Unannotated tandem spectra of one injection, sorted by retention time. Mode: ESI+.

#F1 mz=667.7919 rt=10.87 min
Ion m/z: 117.096,175.138,313.201,380.250,389.254,409.269,438.291,438.792,447.295,467.311,467.814,496.332,496.833,505.336,525.354,563.377,621.421,667.792
Rel. Int.: 51,40,33,52,77,78,82,32,106,78,35,58,32,84,42,81,90,1000

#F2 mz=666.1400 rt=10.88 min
Ion m/z: 117.096,175.138,186.129,313.202,380.250,389.253,409.270,438.290,438.793,447.295,448.300,467.312,467.814,496.332,505.337,525.352,563.378,621.420
Rel. Int.: 502,424,270,281,430,738,524,578,354,1000,255,609,297,437,800,387,791,869

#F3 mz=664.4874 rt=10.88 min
Ion m/z: 117.096,175.137,313.201,351.229,371.243,380.250,389.253,409.270,438.290,438.792,447.294,467.312,467.813,496.333,505.336,525.354,563.377,621.419
Rel. Int.: 600,437,312,308,315,533,797,797,790,337,1000,758,352,599,869,427,847,844

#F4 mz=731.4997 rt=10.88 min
Ion m/z: 117.096,388.246,389.254,405.247,409.271,417.267,438.291,446.288,447.295,467.312,475.309,504.329,505.334,533.350,621.420,679.461,695.457,731.501
Rel. Int.: 74,54,50,50,62,61,67,63,72,60,64,61,67,53,55,76,51,1000

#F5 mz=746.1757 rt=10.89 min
Ion m/z: 117.096,380.248,409.268,410.259,438.292,439.284,447.294,467.307,468.303,496.331,497.323,505.336,526.346,555.364,563.378,679.460,737.502,746.176
Rel. Int.: 61,54,60,85,73,71,84,62,70,55,86,63,73,57,57,62,63,1000

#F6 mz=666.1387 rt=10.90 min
Ion m/z: 117.096,175.137,331.211,371.241,380.249,389.252,409.269,438.289,438.791,447.293,467.310,467.813,496.332,505.335,525.353,563.376,621.418,622.422
Rel. Int.: 546,380,272,261,458,735,558,598,296,1000,533,338,504,890,347,737,874,306

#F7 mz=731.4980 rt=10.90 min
Ion m/z: 117.096,175.137,388.246,389.253,405.248,417.267,438.287,446.286,447.294,467.311,475.310,504.329,505.334,533.351,563.376,621.417,679.460,731.499
Rel. Int.: 75,56,54,50,52,59,53,65,75,50,63,58,66,54,54,65,55,1000

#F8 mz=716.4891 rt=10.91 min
Ion m/z: 117.095,389.253,395.254,409.270,424.275,438.290,447.292,453.295,482.315,505.336,511.338,621.418,651.428,679.461,709.469,714.232,714.484,716.489
Rel. Int.: 43,45,44,49,56,50,52,49,46,47,53,48,45,56,46,57,47,1000

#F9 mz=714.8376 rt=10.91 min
Ion m/z: 117.096,175.137,389.253,409.269,424.274,438.289,447.294,453.294,467.312,477.305,482.317,505.334,563.378,593.389,621.419,667.792,679.458,709.474
Rel. Int.: 1000,704,678,573,629,620,694,711,590,682,567,861,668,657,991,562,621,585

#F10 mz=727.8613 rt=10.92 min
Ion m/z: 117.096,175.137,388.246,409.269,417.266,438.290,446.287,447.294,475.309,496.331,504.330,505.335,563.374,621.419,679.459,695.455,725.486,725.825
Rel. Int.: 1000,687,529,634,646,675,762,864,833,543,594,842,706,723,636,608,789,546

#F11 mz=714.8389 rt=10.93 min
Ion m/z: 117.096,175.138,389.252,409.270,419.264,424.275,438.291,447.295,453.295,477.306,482.317,505.336,511.339,563.379,621.418,651.430,679.458,709.472
Rel. Int.: 1000,813,760,709,688,681,613,819,746,553,625,732,530,713,793,596,673,723

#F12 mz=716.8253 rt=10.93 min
Ion m/z: 117.096,389.253,395.254,409.269,424.275,438.291,447.294,453.298,467.311,482.317,505.337,511.336,621.421,679.461,709.472,714.235,714.485,716.825
Rel. Int.: 56,57,61,60,79,56,77,89,64,66,62,58,67,64,66,57,57,1000

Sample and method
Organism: Mus musculus
Instrument: impact
Study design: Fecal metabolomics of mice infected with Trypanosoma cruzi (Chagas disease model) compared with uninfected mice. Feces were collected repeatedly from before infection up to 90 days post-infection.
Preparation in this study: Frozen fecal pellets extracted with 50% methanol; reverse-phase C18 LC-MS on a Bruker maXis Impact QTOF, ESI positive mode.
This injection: treatment: Trypanosoma cruzi infection (CL+Luc); material: feces; method: LC-MS C18 positive ESI, maXis Impact; time: day 7 post-infection; health: Chagas disease (infected); extract: 50% methanol; infection phase: post; latitude and longitude as deposited: 32.84 N, 117.26 W
